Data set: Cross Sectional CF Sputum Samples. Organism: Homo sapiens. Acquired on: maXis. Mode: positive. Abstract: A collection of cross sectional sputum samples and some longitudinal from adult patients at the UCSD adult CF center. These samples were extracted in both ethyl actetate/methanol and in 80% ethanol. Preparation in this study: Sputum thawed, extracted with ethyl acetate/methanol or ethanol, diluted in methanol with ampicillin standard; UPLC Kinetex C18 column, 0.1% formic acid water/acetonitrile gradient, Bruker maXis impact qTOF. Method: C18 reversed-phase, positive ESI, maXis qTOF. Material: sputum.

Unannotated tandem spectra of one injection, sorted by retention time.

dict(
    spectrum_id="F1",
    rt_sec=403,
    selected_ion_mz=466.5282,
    peak_list=[(94.0271, 2), (99.0839, 3), (109.0621, 3), (137.0549, 3), (177.8083, 2), (197.0824, 4), (222.0420, 3), (239.1296, 2), (242.2638, 7), (251.1660, 2), (381.2956, 3), (443.0307, 2), (464.5506, 2), (466.5276, 100)]
)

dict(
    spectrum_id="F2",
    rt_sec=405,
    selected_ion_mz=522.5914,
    peak_list=[(109.0704, 3), (154.9852, 2), (184.0528, 3), (270.2986, 3), (348.3501, 12), (349.3537, 7), (350.3560, 2), (366.3601, 7), (367.3589, 2), (446.3322, 4), (502.3609, 2), (520.3694, 3), (520.5765, 4), (522.5920, 100)]
)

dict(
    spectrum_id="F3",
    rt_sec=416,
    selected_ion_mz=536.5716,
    peak_list=[(102.0291, 9), (146.0648, 8), (164.0495, 7), (198.2032, 9), (262.0828, 8), (264.2504, 15), (265.2541, 10), (282.2676, 32), (282.3229, 8), (283.2743, 10), (284.2758, 19), (299.2921, 12), (340.3412, 7), (536.5727, 100)]
)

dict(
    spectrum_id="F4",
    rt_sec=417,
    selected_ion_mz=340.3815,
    peak_list=[(103.0197, 8), (109.0620, 8), (115.8450, 13), (125.0238, 12), (215.1373, 9), (221.0948, 9), (224.9993, 9), (252.2574, 9), (268.2694, 8), (269.2831, 10), (296.1355, 8), (308.2572, 9), (325.3152, 8), (340.3797, 100)]
)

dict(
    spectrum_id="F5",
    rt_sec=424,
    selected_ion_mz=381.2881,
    peak_list=[(109.0678, 100), (130.1287, 31), (135.0904, 30), (193.1252, 22), (216.0191, 24), (257.7465, 24), (281.1461, 25), (289.1188, 23), (297.1173, 25), (327.1208, 25), (338.0625, 35), (341.1472, 23), (378.3435, 31), (381.2879, 32)]
)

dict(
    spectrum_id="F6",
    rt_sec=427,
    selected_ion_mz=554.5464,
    peak_list=[(95.0462, 24), (109.0726, 19), (269.8026, 19), (270.2634, 97), (271.2707, 21), (283.2492, 32), (298.2964, 23), (311.2800, 100), (440.2280, 25), (551.3381, 21), (551.6303, 78), (552.3539, 35), (552.6272, 48), (554.5464, 53)]
)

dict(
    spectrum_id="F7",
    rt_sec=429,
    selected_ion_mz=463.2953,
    peak_list=[(97.0299, 16), (111.0856, 15), (127.0445, 26), (128.0410, 15), (213.2255, 17), (239.1781, 21), (242.2646, 31), (257.2484, 17), (351.1624, 24), (351.3095, 18), (352.3125, 16), (373.0408, 17), (379.1824, 17), (463.2987, 100)]
)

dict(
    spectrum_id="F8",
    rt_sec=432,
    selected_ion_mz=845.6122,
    peak_list=[(146.9552, 41), (184.0515, 100), (251.0747, 14), (279.0765, 14), (297.0903, 24), (659.5349, 12), (780.5403, 30), (781.5553, 17), (784.5413, 25), (785.5783, 19), (842.5896, 26), (842.6006, 21), (843.5995, 13), (845.6166, 50)]
)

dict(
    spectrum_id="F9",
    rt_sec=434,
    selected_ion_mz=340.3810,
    peak_list=[(132.0202, 9), (156.1120, 10), (183.2092, 11), (194.0377, 9), (216.0567, 12), (265.0617, 10), (295.3102, 9), (296.1633, 11), (299.2968, 9), (316.1323, 12), (324.1677, 10), (324.2616, 11), (338.2922, 11), (340.3819, 100)]
)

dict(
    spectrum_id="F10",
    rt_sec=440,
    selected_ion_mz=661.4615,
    peak_list=[(207.0434, 16), (225.0557, 33), (243.0693, 16), (246.1284, 13), (546.3632, 15), (550.3392, 16), (599.4363, 19), (602.4385, 16), (643.2812, 17), (658.4221, 50), (658.4964, 45), (659.4461, 43), (659.5026, 36), (661.4615, 100)]
)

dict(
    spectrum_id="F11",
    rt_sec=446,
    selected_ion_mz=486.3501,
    peak_list=[(160.0179, 5), (166.0958, 6), (240.9438, 5), (258.2574, 5), (262.0842, 10), (305.1178, 6), (361.1806, 9), (374.2203, 34), (375.2260, 14), (376.2247, 5), (417.2419, 6), (465.5023, 5), (483.5525, 6), (486.3489, 100)]
)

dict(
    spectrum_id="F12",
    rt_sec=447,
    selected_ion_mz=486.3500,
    peak_list=[(97.0674, 8), (168.0868, 8), (203.0755, 8), (222.0808, 8), (262.0891, 29), (305.1151, 22), (321.1012, 9), (343.9181, 9), (361.1817, 36), (374.2186, 57), (375.2251, 14), (377.1770, 12), (442.0193, 9), (486.3507, 100)]
)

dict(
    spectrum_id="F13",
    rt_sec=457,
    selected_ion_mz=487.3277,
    peak_list=[(157.0363, 15), (254.7993, 16), (263.0696, 24), (319.1323, 61), (320.1368, 46), (375.1985, 100), (376.2014, 18), (377.2614, 17), (382.3704, 19), (431.2609, 35), (485.2705, 15), (485.3494, 16), (485.3708, 16), (485.3782, 26)]
)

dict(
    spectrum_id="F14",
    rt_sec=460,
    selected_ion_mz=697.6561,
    peak_list=[(95.0508, 8), (146.9580, 7), (184.0490, 30), (266.2731, 8), (279.2499, 12), (311.2476, 8), (337.2631, 100), (338.2648, 22), (339.2814, 15), (360.3145, 57), (361.3129, 16), (364.2466, 22), (559.5059, 8), (560.5090, 9)]
)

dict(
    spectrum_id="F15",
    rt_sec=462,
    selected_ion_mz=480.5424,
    peak_list=[(111.0837, 7), (133.0414, 6), (152.9915, 5), (214.1937, 6), (218.9570, 6), (228.2156, 8), (256.2523, 6), (258.9608, 6), (265.2370, 6), (276.8888, 6), (286.1281, 6), (436.4733, 5), (478.5124, 11), (480.5446, 100)]
)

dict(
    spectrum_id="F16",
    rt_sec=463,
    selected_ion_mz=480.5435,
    peak_list=[(86.0598, 10), (111.0816, 9), (121.0736, 9), (123.0574, 9), (152.0534, 9), (190.9843, 9), (223.0445, 8), (241.9479, 9), (282.2605, 9), (319.1552, 8), (382.0764, 8), (405.8835, 9), (478.3152, 10), (480.5416, 100)]
)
